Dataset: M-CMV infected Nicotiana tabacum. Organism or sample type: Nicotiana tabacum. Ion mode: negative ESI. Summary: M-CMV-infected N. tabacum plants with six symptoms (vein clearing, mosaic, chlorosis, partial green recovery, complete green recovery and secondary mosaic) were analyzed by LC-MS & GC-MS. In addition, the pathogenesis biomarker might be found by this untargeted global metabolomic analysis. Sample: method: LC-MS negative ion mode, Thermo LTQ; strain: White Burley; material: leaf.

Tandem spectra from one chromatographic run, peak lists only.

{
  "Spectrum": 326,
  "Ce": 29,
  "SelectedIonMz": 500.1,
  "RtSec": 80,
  "mass": [207.9, 222.9, 224.0, 276.1, 294.0, 295.1, 337.9, 385.1, 456.2],
  "I": [56, 1000, 104, 91, 381, 59, 86, 202, 64]
}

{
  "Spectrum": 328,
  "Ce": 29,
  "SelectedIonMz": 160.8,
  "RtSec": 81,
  "mass": [72.7, 100.7, 116.8, 131.0, 132.9, 160.8],
  "I": [43, 86, 1000, 63, 82, 42]
}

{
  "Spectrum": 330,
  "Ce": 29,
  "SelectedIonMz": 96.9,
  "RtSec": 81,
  "mass": [52.7, 96.7],
  "I": [31, 1000]
}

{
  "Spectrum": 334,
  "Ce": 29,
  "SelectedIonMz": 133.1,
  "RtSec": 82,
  "mass": [133.0],
  "I": [1000]
}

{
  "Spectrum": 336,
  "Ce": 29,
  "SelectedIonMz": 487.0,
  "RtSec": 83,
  "mass": [242.9],
  "I": [1000]
}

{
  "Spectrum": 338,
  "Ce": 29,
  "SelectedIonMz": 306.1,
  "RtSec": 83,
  "mass": [132.9, 133.8, 190.0, 230.9, 235.3, 243.1, 243.8, 260.0, 263.2, 274.9, 281.0, 287.2, 288.2, 289.0, 306.2],
  "I": [1000, 85, 172, 54, 96, 138, 43, 44, 60, 58, 264, 663, 599, 80, 452]
}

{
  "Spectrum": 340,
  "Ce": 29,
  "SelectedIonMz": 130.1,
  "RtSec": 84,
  "mass": [129.9],
  "I": [1000]
}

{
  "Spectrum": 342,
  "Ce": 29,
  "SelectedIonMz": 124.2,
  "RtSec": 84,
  "mass": [61.7, 79.1, 79.8, 104.9, 123.8],
  "I": [1000, 178, 672, 69, 170]
}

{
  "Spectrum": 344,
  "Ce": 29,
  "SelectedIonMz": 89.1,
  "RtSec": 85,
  "mass": [87.9, 88.8],
  "I": [151, 1000]
}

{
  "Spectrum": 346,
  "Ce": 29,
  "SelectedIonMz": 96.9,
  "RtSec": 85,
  "mass": [52.7, 96.7],
  "I": [24, 1000]
}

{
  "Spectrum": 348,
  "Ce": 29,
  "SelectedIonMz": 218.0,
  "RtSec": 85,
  "mass": [87.8, 145.9],
  "I": [1000, 75]
}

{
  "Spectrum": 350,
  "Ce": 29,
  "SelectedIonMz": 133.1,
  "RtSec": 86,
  "mass": [132.9],
  "I": [1000]
}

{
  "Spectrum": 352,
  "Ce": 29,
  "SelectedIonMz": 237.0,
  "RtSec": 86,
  "mass": [100.8, 112.8, 160.9],
  "I": [141, 66, 1000]
}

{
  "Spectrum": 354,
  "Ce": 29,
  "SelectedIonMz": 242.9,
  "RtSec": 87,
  "mass": [96.8, 162.9, 170.8, 200.1],
  "I": [85, 901, 1000, 105]
}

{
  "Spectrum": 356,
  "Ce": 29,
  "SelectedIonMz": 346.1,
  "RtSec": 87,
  "mass": [210.9],
  "I": [1000]
}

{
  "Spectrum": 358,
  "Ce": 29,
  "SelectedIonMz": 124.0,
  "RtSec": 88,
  "mass": [61.7, 79.0, 79.6, 104.9, 123.8],
  "I": [1000, 172, 582, 63, 131]
}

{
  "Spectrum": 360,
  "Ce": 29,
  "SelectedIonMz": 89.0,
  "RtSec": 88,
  "mass": [74.9, 76.0, 88.7],
  "I": [7, 1, 1000]
}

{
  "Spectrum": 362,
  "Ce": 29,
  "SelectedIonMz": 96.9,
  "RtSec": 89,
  "mass": [52.7, 96.7],
  "I": [24, 1000]
}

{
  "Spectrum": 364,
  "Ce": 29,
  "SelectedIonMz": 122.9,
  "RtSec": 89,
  "mass": [59.8, 77.8, 91.0, 94.0, 94.9, 103.8, 104.8, 122.8],
  "I": [35, 72, 9, 12, 7, 59, 75, 1000]
}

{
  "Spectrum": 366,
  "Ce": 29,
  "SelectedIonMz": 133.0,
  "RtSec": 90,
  "mass": [114.9, 132.9],
  "I": [6, 1000]
}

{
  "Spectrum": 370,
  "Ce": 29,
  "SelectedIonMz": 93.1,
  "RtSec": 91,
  "mass": [91.7, 92.8],
  "I": [98, 1000]
}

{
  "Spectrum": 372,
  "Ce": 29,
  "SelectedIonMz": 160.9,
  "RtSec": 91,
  "mass": [88.7, 100.9, 112.7, 116.8, 131.0, 132.8, 142.8, 160.9],
  "I": [47, 101, 47, 1000, 73, 70, 40, 64]
}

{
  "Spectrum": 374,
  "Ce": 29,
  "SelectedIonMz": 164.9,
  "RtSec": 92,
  "mass": [60.9, 73.8, 74.8, 83.8, 86.8, 92.0, 92.8, 99.8, 100.9, 101.9, 102.9, 113.8, 114.9, 118.0, 118.9, 119.9, 120.9, 121.9, 131.9, 132.8, 135.7, 136.8, 137.9, 147.0, 148.2, 149.0, 150.0, 164.9],
  "I": [99, 332, 218, 81, 245, 151, 200, 96, 291, 859, 313, 80, 101, 101, 120, 239, 551, 141, 128, 432, 573, 929, 685, 1000, 119, 959, 107, 636]
}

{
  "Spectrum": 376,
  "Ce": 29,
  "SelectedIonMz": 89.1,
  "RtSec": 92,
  "mass": [87.9, 88.8],
  "I": [186, 1000]
}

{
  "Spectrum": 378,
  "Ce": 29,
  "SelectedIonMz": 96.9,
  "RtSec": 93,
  "mass": [52.8, 96.7],
  "I": [31, 1000]
}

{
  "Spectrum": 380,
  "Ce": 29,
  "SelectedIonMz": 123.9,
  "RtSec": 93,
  "mass": [61.7, 79.1, 79.7, 104.8, 123.7],
  "I": [1000, 132, 611, 48, 133]
}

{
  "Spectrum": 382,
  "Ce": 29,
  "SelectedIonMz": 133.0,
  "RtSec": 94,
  "mass": [132.9],
  "I": [1000]
}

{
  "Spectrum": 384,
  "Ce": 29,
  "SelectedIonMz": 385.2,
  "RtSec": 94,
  "mass": [223.0],
  "I": [1000]
}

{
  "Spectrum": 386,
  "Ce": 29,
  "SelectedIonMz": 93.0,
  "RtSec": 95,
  "mass": [60.9, 91.0, 92.8],
  "I": [3, 14, 1000]
}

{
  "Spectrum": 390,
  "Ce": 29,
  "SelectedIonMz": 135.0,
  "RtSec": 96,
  "mass": [133.9, 134.8],
  "I": [1000, 61]
}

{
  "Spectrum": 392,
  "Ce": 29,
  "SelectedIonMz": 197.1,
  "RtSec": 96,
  "mass": [61.7],
  "I": [1000]
}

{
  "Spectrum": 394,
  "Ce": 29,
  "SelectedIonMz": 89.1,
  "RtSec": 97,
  "mass": [88.0, 88.8],
  "I": [214, 1000]
}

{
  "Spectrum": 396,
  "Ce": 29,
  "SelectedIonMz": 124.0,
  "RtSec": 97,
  "mass": [61.7, 79.1, 79.8, 104.9, 123.8],
  "I": [1000, 243, 717, 80, 183]
}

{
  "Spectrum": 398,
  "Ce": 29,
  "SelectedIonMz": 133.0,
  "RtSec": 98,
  "mass": [114.8, 133.0],
  "I": [10, 1000]
}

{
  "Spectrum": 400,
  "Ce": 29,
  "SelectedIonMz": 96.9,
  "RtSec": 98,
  "mass": [52.7, 96.7],
  "I": [34, 1000]
}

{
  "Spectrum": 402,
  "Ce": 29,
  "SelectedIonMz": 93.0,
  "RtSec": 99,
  "mass": [91.9, 92.8],
  "I": [151, 1000]
}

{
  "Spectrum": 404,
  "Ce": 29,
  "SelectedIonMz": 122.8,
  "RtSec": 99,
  "mass": [59.7, 77.8, 92.8, 105.0, 122.8],
  "I": [41, 264, 35, 52, 1000]
}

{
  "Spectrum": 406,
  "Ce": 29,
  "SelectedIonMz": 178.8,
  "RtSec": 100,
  "mass": [86.8, 88.7, 112.8, 118.9, 130.8, 132.9, 134.7, 142.9, 160.9],
  "I": [45, 243, 74, 214, 82, 108, 1000, 389, 738]
}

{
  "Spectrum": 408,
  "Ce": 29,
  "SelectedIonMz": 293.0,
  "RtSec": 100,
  "mass": [100.9, 112.9, 131.0, 132.0, 173.0],
  "I": [52, 65, 1000, 63, 98]
}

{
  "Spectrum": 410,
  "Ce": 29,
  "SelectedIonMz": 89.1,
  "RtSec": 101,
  "mass": [75.9],
  "I": [1000]
}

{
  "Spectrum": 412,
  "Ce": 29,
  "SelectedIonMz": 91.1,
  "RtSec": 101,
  "mass": [89.0],
  "I": [1000]
}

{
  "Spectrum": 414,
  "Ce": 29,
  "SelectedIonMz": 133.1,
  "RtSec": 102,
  "mass": [114.9, 133.0],
  "I": [9, 1000]
}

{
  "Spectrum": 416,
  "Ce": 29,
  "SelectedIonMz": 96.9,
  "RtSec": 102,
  "mass": [52.7, 96.6],
  "I": [27, 1000]
}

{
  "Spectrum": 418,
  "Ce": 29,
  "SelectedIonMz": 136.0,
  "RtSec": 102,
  "mass": [90.8, 105.8, 116.1, 117.0, 135.9],
  "I": [20, 8, 7, 14, 1000]
}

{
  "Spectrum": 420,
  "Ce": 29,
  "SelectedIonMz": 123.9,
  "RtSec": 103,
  "mass": [61.7, 79.1, 79.9, 105.0, 123.9],
  "I": [1000, 222, 528, 60, 134]
}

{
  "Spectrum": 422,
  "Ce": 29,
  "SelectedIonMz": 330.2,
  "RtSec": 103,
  "mass": [312.1, 313.2],
  "I": [1000, 95]
}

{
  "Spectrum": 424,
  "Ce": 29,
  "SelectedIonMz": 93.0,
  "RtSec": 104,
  "mass": [59.9, 60.9, 72.9, 73.9, 75.0, 92.8],
  "I": [2, 7, 2, 4, 2, 1000]
}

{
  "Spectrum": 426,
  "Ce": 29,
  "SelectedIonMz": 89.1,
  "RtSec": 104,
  "mass": [70.9, 74.9, 88.8],
  "I": [3, 8, 1000]
}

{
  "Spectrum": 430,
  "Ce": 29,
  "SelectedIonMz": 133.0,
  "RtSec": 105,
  "mass": [115.0, 132.9],
  "I": [13, 1000]
}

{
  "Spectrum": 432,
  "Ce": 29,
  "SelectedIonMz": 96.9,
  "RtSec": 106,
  "mass": [52.8, 96.7],
  "I": [28, 1000]
}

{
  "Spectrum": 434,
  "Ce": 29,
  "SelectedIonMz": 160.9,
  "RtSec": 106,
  "mass": [72.8, 100.8, 112.9, 116.8, 130.9, 132.8, 161.0],
  "I": [43, 117, 49, 1000, 126, 110, 73]
}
